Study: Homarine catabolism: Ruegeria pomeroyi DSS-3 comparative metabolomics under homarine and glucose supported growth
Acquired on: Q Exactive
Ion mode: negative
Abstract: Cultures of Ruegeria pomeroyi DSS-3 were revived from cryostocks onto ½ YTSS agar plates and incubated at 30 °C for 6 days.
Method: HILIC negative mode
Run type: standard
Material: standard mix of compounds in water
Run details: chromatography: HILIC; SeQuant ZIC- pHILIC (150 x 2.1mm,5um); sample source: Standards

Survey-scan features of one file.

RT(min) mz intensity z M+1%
10.11 188.093 4.5e4 - -
10.11 158.046 4.5e4 - -
10.11 151.050 4.2e4 - -
10.12 125.005 5.9e4 - -
10.12 550.176 5.2e4 - -
10.14 549.180 1.8e5 - -
10.14 469.054 7.5e4 - -
10.14 364.130 6.8e4 - -
10.14 146.024 4.6e4 - -
10.14 168.049 4.3e4 - -
10.17 61.001 2.7e5 - -
10.17 299.098 1.5e5 - -
10.17 275.075 1.4e5 - -
10.17 249.022 1.3e5 - -
10.17 507.193 7.9e4 - -
10.17 61.027 6.1e4 - -
10.17 240.112 5.3e4 - -
10.18 271.004 2.1e5 - -
10.18 493.215 1.2e5 - -
10.18 61.036 1.1e5 - -
10.18 210.059 1.0e5 - -
10.18 289.070 1.0e5 - -
10.18 82.960 4.4e4 - -
10.18 598.139 3.8e4 - -
10.20 316.088 2.8e5 - -
10.20 400.090 8.7e4 - -
10.20 92.049 7.6e4 - -
10.20 163.987 5.2e4 - -
10.20 275.062 5.2e4 - -
10.21 297.973 2.9e5 - -
10.21 214.081 1.5e5 - -
10.21 386.112 5.7e4 - -
10.21 373.026 5.4e4 - -
10.21 129.055 4.9e4 - -
10.21 335.095 4.4e4 - -
10.23 141.000 7.6e4 - -
10.23 72.992 6.7e4 - -
10.23 163.999 5.5e4 - -
10.23 87.019 4.6e4 - -
10.24 66.009 3.3e5 - -
10.24 122.035 2.9e5 - -
10.24 65.997 2.5e5 - -
10.24 111.055 2.5e5 - -
10.24 95.024 2.1e5 - -
10.24 138.066 2.0e5 - -
10.24 61.115 1.8e5 - -
10.24 99.019 1.6e5 - -
10.24 97.039 1.6e5 - -
10.24 134.071 1.3e5 - -
10.24 108.056 1.2e5 - -
10.24 69.008 1.2e5 - -
10.24 67.029 1.1e5 - -
10.24 119.060 8.4e4 - -
10.24 127.050 8.0e4 - -
10.24 140.046 6.5e4 - -
10.24 68.995 4.2e4 - -
10.29 61.008 4.0e4 - -
10.30 61.003 8.6e4 - -
10.30 140.460 5.7e4 - -
10.32 79.956 2.8e5 - -
10.32 235.953 4.8e4 - -
10.34 107.024 2.2e5 - -
10.34 150.030 7.3e4 - -
10.34 158.046 5.5e4 - -
10.34 120.019 5.4e4 - -
10.34 61.027 5.4e4 - -
10.34 205.072 4.1e4 - -
10.35 140.958 2.5e5 - -
10.35 138.952 2.0e5 - -
10.37 171.932 2.9e5 - -
10.37 107.037 4.9e4 - -
10.37 237.089 4.5e4 - -
10.38 302.911 1.1e5 - -
10.38 174.954 1.1e5 - -
10.38 193.072 4.9e4 - -
10.38 173.928 4.2e4 - -
10.40 280.929 3.5e5 - -
10.40 61.017 9.1e4 - -
10.41 140.965 8.0e4 - -
10.41 341.109 3.7e4 - -
10.41 142.040 3.6e4 - -
10.43 74.993 3.6e5 - -
10.43 214.080 1.3e5 - -
10.43 149.046 1.1e5 - -
10.43 306.086 7.8e4 - -
10.43 140.461 6.2e4 - -
10.43 282.925 6.2e4 - -
10.43 78.966 5.7e4 - -
10.43 96.959 4.4e4 - -
10.43 459.140 4.0e4 - -
10.43 283.629 3.9e4 - -
10.44 149.027 3.3e5 - -
10.44 104.024 5.3e4 - -
10.44 151.050 3.8e4 - -
10.46 105.935 5.1e4 - -
10.46 292.192 3.7e4 - -
10.49 257.034 2.5e5 - -
10.49 88.039 1.5e5 - -
10.49 98.035 5.1e4 - -
10.49 148.062 4.6e4 - -
